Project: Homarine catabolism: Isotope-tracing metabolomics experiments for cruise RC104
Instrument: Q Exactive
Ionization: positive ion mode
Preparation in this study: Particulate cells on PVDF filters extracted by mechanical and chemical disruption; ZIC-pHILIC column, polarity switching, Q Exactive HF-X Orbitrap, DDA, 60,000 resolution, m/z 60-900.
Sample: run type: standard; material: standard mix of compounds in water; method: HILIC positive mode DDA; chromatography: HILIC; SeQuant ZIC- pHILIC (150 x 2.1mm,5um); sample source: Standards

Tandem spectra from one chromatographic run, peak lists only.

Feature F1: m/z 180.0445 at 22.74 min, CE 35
156.9869 | 100.0
174.9850 | 47.1
134.0126 | 35.9
174.9975 | 32.8
116.0022 | 16.2
152.0231 | 9.3
56.9656 | 7.1
97.9918 | 5.5
134.9988 | 4.4
153.0091 | 4.2
157.0288 | 3.8

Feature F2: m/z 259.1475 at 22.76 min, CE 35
212.9885 | 100.0
236.0044 | 56.9
230.9640 | 21.5
194.9780 | 17.1
230.9988 | 16.9
235.9720 | 16.7
253.9695 | 12.0
254.0149 | 10.7
217.9943 | 10.5
212.9534 | 9.2
235.9924 | 9.1
250.9483 | 8.7
253.9822 | 5.9
232.9375 | 4.9
217.9612 | 4.5
209.9679 | 4.1
254.9568 | 4.0
65.0844 | 3.6
232.9752 | 3.2
211.9901 | 3.1

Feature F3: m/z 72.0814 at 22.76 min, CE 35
72.0815 | 100.0
55.0550 | 20.6
57.0581 | 7.1

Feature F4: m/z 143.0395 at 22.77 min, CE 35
120.0238 | 100.0
97.0081 | 15.6
138.0344 | 15.0
78.9977 | 4.3
143.0398 | 3.8

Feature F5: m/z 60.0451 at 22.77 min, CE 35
60.0452 | 100.0
60.0816 | 1.5

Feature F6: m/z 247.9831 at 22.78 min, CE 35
178.0142 | 100.0
154.9982 | 96.8
173.0088 | 33.0
224.9441 | 9.3
216.0457 | 9.1
203.9934 | 8.6
198.9879 | 8.6
196.0246 | 7.4
222.0037 | 6.3
136.9876 | 6.0
180.9774 | 5.9
206.9338 | 5.6
201.0301 | 5.3
216.0330 | 3.0

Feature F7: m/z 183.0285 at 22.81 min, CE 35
155.0069 | 100.0
136.9965 | 81.3
178.0230 | 50.2
160.0124 | 32.0
156.9870 | 31.3
174.9975 | 10.5
154.0104 | 5.1
135.9920 | 4.5
153.0097 | 3.6

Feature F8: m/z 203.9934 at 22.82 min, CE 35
154.9982 | 100.0
178.0143 | 67.2
173.0089 | 27.8
136.9876 | 6.7
160.0036 | 5.2
198.9883 | 4.5
180.9774 | 4.1
196.0248 | 3.4
201.0305 | 3.1

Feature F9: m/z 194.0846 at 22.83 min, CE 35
194.0847 | 100.0
72.0815 | 68.7
135.0442 | 38.4
123.0113 | 18.9
58.0659 | 11.3
170.9756 | 10.1
71.0736 | 5.4
141.0216 | 4.3
147.0806 | 3.1

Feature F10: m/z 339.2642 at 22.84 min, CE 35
312.9091 | 100.0
276.1962 | 64.2
294.9120 | 31.4
234.1856 | 22.1
161.0964 | 19.5
313.9101 | 16.4
268.9465 | 15.3
266.9589 | 13.4
304.9167 | 12.4
227.0264 | 10.6
315.9238 | 10.3
59.8883 | 9.2
203.1071 | 8.9
315.9590 | 8.8
335.8188 | 8.3
56.0077 | 7.6
92.0074 | 7.5
164.1429 | 7.3
67.9377 | 7.2
168.8399 | 7.0
73.0600 | 6.5
102.1285 | 6.1

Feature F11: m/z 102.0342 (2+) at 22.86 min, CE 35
97.0081 | 100.0
120.0238 | 23.3
60.9585 | 9.5
78.9977 | 8.6
74.0607 | 3.1
79.0185 | 3.0

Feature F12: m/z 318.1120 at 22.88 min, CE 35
313.1067 | 100.0
290.0904 | 67.2
295.0959 | 66.3
294.9370 | 58.6
248.0439 | 47.3
268.9458 | 46.4
294.9507 | 44.8
288.0746 | 21.4
270.0656 | 17.1
272.0440 | 15.8
230.0336 | 15.0
254.0337 | 14.8
272.0802 | 14.4
276.9394 | 10.8
318.1120 | 9.5
286.9572 | 9.4
219.0174 | 9.4
268.0496 | 6.5
272.9549 | 6.4
312.9567 | 6.2
292.9234 | 5.2
201.0066 | 5.1

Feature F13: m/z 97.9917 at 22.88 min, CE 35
56.9656 | 100.0

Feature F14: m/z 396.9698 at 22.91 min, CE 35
370.8990 | 100.0
227.0336 | 40.1
326.8872 | 35.8
210.9998 | 32.4
100.0814 | 28.3
65.0633 | 28.2
205.9922 | 28.1
344.1738 | 27.7
51.9208 | 27.3
256.7720 | 27.1
113.1228 | 26.8
58.0719 | 25.5
64.9878 | 25.1
181.8351 | 24.6

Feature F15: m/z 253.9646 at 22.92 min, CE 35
212.9385 | 100.0
230.9497 | 92.5
248.9524 | 38.2
253.9657 | 7.7
70.0559 | 6.3
85.9328 | 5.6
133.1646 | 4.9
101.9288 | 4.7
69.9986 | 4.3
202.7862 | 4.0

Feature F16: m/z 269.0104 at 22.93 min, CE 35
176.0257 | 100.0
158.0150 | 63.1
134.9991 | 51.7
198.9621 | 47.7
128.9537 | 41.6
199.0413 | 38.3
153.0094 | 38.2
181.0309 | 25.3
61.9216 | 16.7
99.9761 | 14.6
91.9360 | 13.9
65.9813 | 13.9
59.9207 | 13.2

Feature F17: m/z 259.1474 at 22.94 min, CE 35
212.9886 | 100.0
236.0045 | 56.5
230.9992 | 20.3
235.9721 | 19.6
194.9782 | 17.6
253.9695 | 16.4
230.9637 | 15.9
212.9530 | 12.1
217.9947 | 9.4
220.7936 | 8.7
235.9923 | 7.8
254.0149 | 7.7
253.9825 | 6.4
250.9480 | 6.0
209.9682 | 5.2
217.9605 | 5.0
236.9472 | 4.3
254.9566 | 3.9
254.9703 | 3.9
167.8417 | 3.2

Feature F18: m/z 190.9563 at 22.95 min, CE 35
190.9565 | 100.0
73.0031 | 4.6
73.0569 | 4.5
73.0229 | 4.3
86.8803 | 4.1
137.0484 | 3.9
72.9963 | 3.8

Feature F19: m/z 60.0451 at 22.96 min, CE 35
60.0452 | 100.0
60.0816 | 1.5

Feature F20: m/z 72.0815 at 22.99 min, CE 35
72.0815 | 100.0
55.0550 | 23.5
57.0581 | 7.3
56.0502 | 0.9

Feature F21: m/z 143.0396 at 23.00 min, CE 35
120.0239 | 100.0
97.0081 | 14.3
138.0342 | 12.6
78.9976 | 5.6
143.0399 | 3.0

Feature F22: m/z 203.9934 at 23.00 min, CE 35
154.9982 | 100.0
178.0142 | 62.7
173.0088 | 27.5
136.9876 | 5.8
160.0037 | 5.6
198.9879 | 5.0
180.9775 | 3.3

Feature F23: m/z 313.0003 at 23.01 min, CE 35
176.0255 | 100.0
304.9169 | 92.0
91.0547 | 90.1
289.9398 | 85.0
158.0151 | 74.3
286.9065 | 73.5
271.9300 | 60.5
149.0234 | 54.2
153.0096 | 37.9
245.0657 | 36.8
181.0310 | 36.6
282.9350 | 33.2
184.1086 | 32.8
301.9781 | 32.4
55.9604 | 31.5
206.7978 | 31.0
74.0687 | 30.3

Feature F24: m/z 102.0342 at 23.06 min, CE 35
97.0081 | 100.0
60.9585 | 10.6
78.9977 | 7.7
79.0185 | 3.5
74.0607 | 3.5

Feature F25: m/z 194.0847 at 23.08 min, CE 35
194.0848 | 100.0
72.0816 | 70.1
135.0442 | 42.7
123.0115 | 18.3
170.9759 | 11.9
58.0659 | 11.6
71.0736 | 5.9
141.0216 | 3.6
188.9859 | 3.2
152.9653 | 2.9
166.0561 | 2.8
171.0614 | 2.5
147.0806 | 2.3

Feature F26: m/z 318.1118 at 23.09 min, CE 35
313.1065 | 100.0
290.0907 | 65.9
295.0959 | 63.9
248.0439 | 43.4
294.9368 | 35.8
294.9505 | 35.1
268.9458 | 33.1
254.0327 | 16.7
270.0645 | 16.7
288.0750 | 12.5
230.0332 | 12.0
276.9401 | 11.7
272.0443 | 11.3
272.0806 | 10.3
318.1119 | 8.1
268.0488 | 7.5
292.9229 | 7.1
312.9585 | 6.8
206.9343 | 4.9
272.9685 | 4.9
219.0173 | 4.6
227.0220 | 4.6

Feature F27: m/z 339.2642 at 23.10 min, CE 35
312.9094 | 100.0
313.9114 | 24.0
268.9467 | 23.8
294.9115 | 23.2
220.2631 | 21.1
304.9166 | 20.7
266.9574 | 14.5
276.1963 | 13.7
286.9065 | 13.4
234.1854 | 10.6
275.0341 | 7.9
289.9412 | 7.3
282.9351 | 6.8
83.0023 | 6.1
232.2872 | 6.1
57.0706 | 5.8
77.0764 | 5.8
278.9414 | 5.7
161.0963 | 5.6
126.8354 | 5.5

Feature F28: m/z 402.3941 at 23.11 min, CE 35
402.3944 | 100.0
288.8958 | 98.8
132.1021 | 95.6
150.1129 | 69.0
70.0659 | 67.7
88.0764 | 64.1
283.2622 | 55.1
332.9016 | 46.0
282.9351 | 43.7
334.9255 | 40.9
136.9400 | 36.7
187.0829 | 34.9
152.8714 | 34.4
51.0225 | 33.9
172.9160 | 33.0
69.9583 | 31.3

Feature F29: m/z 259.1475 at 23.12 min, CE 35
212.9886 | 100.0
236.0045 | 58.7
230.9996 | 20.9
194.9783 | 18.2
253.9687 | 18.2
235.9713 | 16.3
212.9767 | 14.9
230.9643 | 13.4
254.0151 | 12.0
217.9943 | 10.8
220.7945 | 9.8
212.9529 | 9.7
235.9922 | 8.7
209.9680 | 7.5
250.9474 | 5.5
253.9823 | 4.0
230.9322 | 3.8
130.8389 | 3.2

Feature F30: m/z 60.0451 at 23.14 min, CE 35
60.0452 | 100.0
60.0816 | 1.4

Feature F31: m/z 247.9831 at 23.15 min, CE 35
178.0142 | 100.0
154.9982 | 97.4
173.0088 | 34.2
224.9443 | 11.2
198.9880 | 9.3
203.9936 | 8.9
206.9342 | 7.4
160.0037 | 6.0
180.9771 | 5.4
136.9877 | 5.4
196.0247 | 5.0
222.0041 | 3.6
201.0305 | 3.0

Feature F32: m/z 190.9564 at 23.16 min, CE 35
190.9565 | 100.0
103.8896 | 3.5
70.0958 | 3.5
172.9596 | 3.3

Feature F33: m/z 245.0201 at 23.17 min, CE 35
178.0142 | 100.0
154.9981 | 93.4
218.9551 | 90.4
128.9536 | 63.9
217.1629 | 47.8
173.0089 | 25.6
203.9929 | 15.8
216.9839 | 10.1
212.9883 | 8.5
196.0252 | 7.7
180.9768 | 7.6
134.9987 | 7.5
177.9845 | 7.2
69.9230 | 6.5
106.9223 | 6.4
233.7842 | 6.4
67.0634 | 5.7
72.9116 | 5.6

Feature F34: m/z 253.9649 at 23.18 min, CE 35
212.9383 | 100.0
230.9490 | 97.5
215.0110 | 43.0
248.9484 | 30.2
253.9641 | 8.7
214.9986 | 7.5
70.0982 | 5.2
73.0069 | 4.8
103.1366 | 4.2
50.9181 | 3.9
107.9284 | 3.8
98.0266 | 3.7
76.0328 | 3.5
72.9842 | 3.4

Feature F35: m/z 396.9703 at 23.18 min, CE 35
370.8998 | 100.0
192.9898 | 48.9
211.0005 | 48.1
216.0057 | 38.5
313.7918 | 31.5
135.8443 | 30.8
350.0729 | 29.7
200.0972 | 29.6
337.0756 | 29.3

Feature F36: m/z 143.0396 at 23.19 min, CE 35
120.0238 | 100.0
138.0341 | 12.5
97.0080 | 12.1
78.9977 | 4.1

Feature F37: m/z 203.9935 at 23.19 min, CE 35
154.9981 | 100.0
178.0141 | 67.5
173.0088 | 29.3
136.9875 | 6.6
198.9880 | 5.2
160.0035 | 4.7
180.9773 | 3.6

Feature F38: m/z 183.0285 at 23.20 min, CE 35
155.0069 | 100.0
136.9964 | 80.4
178.0228 | 45.7
160.0123 | 27.1
156.9869 | 15.3
174.9977 | 5.0
154.0099 | 4.6
136.0000 | 4.0
118.9863 | 3.9
153.0097 | 3.8
135.9920 | 3.3

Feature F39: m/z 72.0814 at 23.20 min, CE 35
72.0815 | 100.0
55.0551 | 23.3
57.0581 | 7.9
56.0503 | 0.9

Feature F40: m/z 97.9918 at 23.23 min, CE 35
56.9656 | 100.0

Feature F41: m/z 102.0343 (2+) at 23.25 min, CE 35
97.0081 | 100.0
120.0238 | 20.9
60.9585 | 13.9
78.9977 | 7.3
74.0608 | 4.8
79.0185 | 3.7

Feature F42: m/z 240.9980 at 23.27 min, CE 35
212.9882 | 100.0
194.9874 | 32.9
236.0029 | 26.3
212.9983 | 24.4
230.9990 | 23.4
235.9715 | 17.9
218.0035 | 13.7
194.9781 | 13.0
236.0147 | 10.6
217.9704 | 9.9
150.9763 | 8.9
171.1127 | 8.6
132.9660 | 6.4
173.9926 | 6.0
125.1077 | 4.9
214.9379 | 4.5
168.9872 | 3.2
232.9469 | 3.1

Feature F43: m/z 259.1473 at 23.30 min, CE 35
212.9885 | 100.0
236.0046 | 57.9
216.1267 | 30.8
230.9993 | 20.8
235.9718 | 20.1
194.9787 | 16.7
230.9638 | 16.0
254.0154 | 15.3
253.9691 | 12.3
250.9480 | 10.9
212.9533 | 9.4
253.9823 | 7.8
217.9940 | 7.7
209.9682 | 5.4
217.9617 | 5.3
212.9655 | 3.4
201.2387 | 3.4
182.9484 | 3.3
105.9100 | 3.3
257.0061 | 3.2
150.0322 | 3.2
77.0605 | 3.0

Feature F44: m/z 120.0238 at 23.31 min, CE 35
120.0240 | 100.0
97.0082 | 54.2
96.0240 | 16.0
73.0171 | 5.6
64.9343 | 4.7

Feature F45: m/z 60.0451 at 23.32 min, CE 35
60.0452 | 100.0
60.0816 | 1.1

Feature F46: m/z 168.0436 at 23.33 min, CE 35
145.0278 | 100.0
102.0224 | 76.8
120.0328 | 62.6
163.0383 | 34.1
122.0120 | 28.9
140.0225 | 14.2
168.0437 | 8.3
84.0119 | 7.0
126.0776 | 5.5
101.0256 | 4.1
125.0379 | 4.0
143.0487 | 3.1
104.0015 | 3.1

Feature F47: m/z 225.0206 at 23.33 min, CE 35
176.0255 | 100.0
158.0151 | 69.2
134.9990 | 64.2
153.0096 | 61.4
198.9621 | 26.6
215.9651 | 26.2
96.0813 | 14.5
208.1808 | 11.0
199.0415 | 9.3
175.9921 | 7.2
179.0056 | 6.7
181.0309 | 6.0
201.9629 | 4.6
198.9711 | 3.8
157.9816 | 3.4
70.0659 | 3.1
116.9889 | 3.1

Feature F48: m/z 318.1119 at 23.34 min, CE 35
313.1067 | 100.0
290.0905 | 79.2
295.0961 | 67.7
294.9341 | 48.9
248.0439 | 46.2
268.9458 | 43.2
294.9513 | 24.8
254.0336 | 21.8
270.0646 | 14.6
272.0437 | 13.5
272.0796 | 13.3
230.0334 | 12.4
288.0753 | 11.9
292.9242 | 11.3
219.0175 | 11.0
268.0486 | 9.4
272.9548 | 8.5
276.9391 | 6.9
224.9449 | 6.8
312.9557 | 6.3
201.0069 | 5.6
318.1134 | 5.6

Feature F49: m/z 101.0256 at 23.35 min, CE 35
59.0612 | 100.0
101.0255 | 65.3
56.0503 | 34.5
59.9617 | 34.1
84.0687 | 21.6
60.0452 | 19.1
90.9220 | 18.2
59.0499 | 16.6
84.0812 | 16.6
56.9655 | 15.9
70.0376 | 15.9
72.0815 | 15.3

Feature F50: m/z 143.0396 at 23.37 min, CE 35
120.0239 | 100.0
97.0082 | 17.6
138.0343 | 15.8
78.9978 | 3.5

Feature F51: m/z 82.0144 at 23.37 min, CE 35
71.0298 | 100.0
80.0350 | 26.6
62.0246 | 4.9
77.0091 | 4.4
56.9656 | 3.5
82.0144 | 3.2

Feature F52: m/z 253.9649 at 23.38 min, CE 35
230.9493 | 100.0
212.9385 | 94.7
248.9500 | 15.6
253.9648 | 8.7
227.0143 | 6.4
230.9081 | 5.1
97.0320 | 3.9
93.9995 | 3.2

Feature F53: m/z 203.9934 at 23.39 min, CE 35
154.9982 | 100.0
178.0143 | 66.3
173.0089 | 28.0
198.9881 | 6.5
136.9877 | 5.7
160.0037 | 4.3
180.9774 | 3.5
196.0251 | 3.1

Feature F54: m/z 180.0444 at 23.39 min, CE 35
153.0097 | 100.0
134.9992 | 80.1
176.0258 | 50.5
158.0152 | 30.4
116.9888 | 3.8

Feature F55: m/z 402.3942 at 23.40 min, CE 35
402.3944 | 100.0
283.2632 | 4.5
301.9731 | 4.4
288.8947 | 3.7
384.4651 | 2.6
306.9032 | 2.2
212.1797 | 2.0
287.0837 | 2.0
87.9394 | 1.8
128.9435 | 1.8
266.9953 | 1.8
332.9049 | 1.8
308.9914 | 1.7
71.8768 | 1.7
72.9190 | 1.6
91.0431 | 1.6

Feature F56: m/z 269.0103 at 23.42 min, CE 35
176.0254 | 100.0
128.9538 | 62.8
220.0358 | 48.9
158.0150 | 47.0
153.0095 | 43.3
134.9993 | 27.9
198.9628 | 21.9
199.0417 | 20.2
228.9154 | 17.6
91.0009 | 14.8
69.9901 | 13.2
118.0905 | 12.3
180.0296 | 11.9
70.0772 | 11.3
181.0307 | 11.2
183.0510 | 10.9

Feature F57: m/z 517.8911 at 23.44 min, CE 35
218.0900 | 100.0
310.9592 | 38.5
292.9489 | 28.3
384.2436 | 28.1
336.9009 | 25.1
72.9737 | 24.5
202.1704 | 23.0
69.9818 | 22.6
103.0365 | 22.1
70.0280 | 21.3
73.0386 | 20.8
209.9749 | 19.1
293.3109 | 19.1
65.0345 | 18.1

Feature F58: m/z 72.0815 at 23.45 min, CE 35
72.0815 | 100.0
55.0550 | 26.9
57.0581 | 8.9
56.0503 | 1.0

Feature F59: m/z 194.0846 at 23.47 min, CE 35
194.0847 | 100.0
72.0815 | 76.4
135.0442 | 32.7
123.0113 | 20.5
170.9757 | 14.9
58.0660 | 13.0
71.0736 | 7.1
171.0616 | 5.6
141.0218 | 4.3
188.9861 | 3.8
59.0499 | 3.7
152.9651 | 3.5
147.0802 | 3.2

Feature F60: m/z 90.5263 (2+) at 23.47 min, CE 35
72.0815 | 100.0
56.9656 | 37.0
67.5106 | 15.0
73.0847 | 14.6
76.5157 | 14.5
79.0183 | 10.7
88.0236 | 10.6
70.0659 | 7.0
55.0551 | 4.4
60.2613 | 4.1
56.0584 | 4.1
105.5024 | 3.8
142.9659 | 3.8
70.8062 | 3.7
60.8799 | 3.6
64.5557 | 3.6
139.6140 | 3.4
55.2907 | 3.1

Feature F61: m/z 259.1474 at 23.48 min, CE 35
212.9884 | 100.0
236.0044 | 61.4
235.9716 | 37.6
217.8372 | 32.5
230.9989 | 22.5
194.9782 | 21.3
253.9693 | 17.7
230.9636 | 16.6
212.9765 | 13.9
254.0152 | 12.1
250.9478 | 10.9
235.9921 | 10.4
209.9675 | 9.9
217.9616 | 8.8
214.9650 | 7.5
212.9526 | 7.0
253.9822 | 5.8
58.0615 | 5.3
236.9680 | 5.3
230.9325 | 4.8
232.9368 | 4.8
237.9759 | 4.6

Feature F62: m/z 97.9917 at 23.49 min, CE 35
56.9656 | 100.0

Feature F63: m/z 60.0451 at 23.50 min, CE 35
60.0452 | 100.0
60.0816 | 0.9
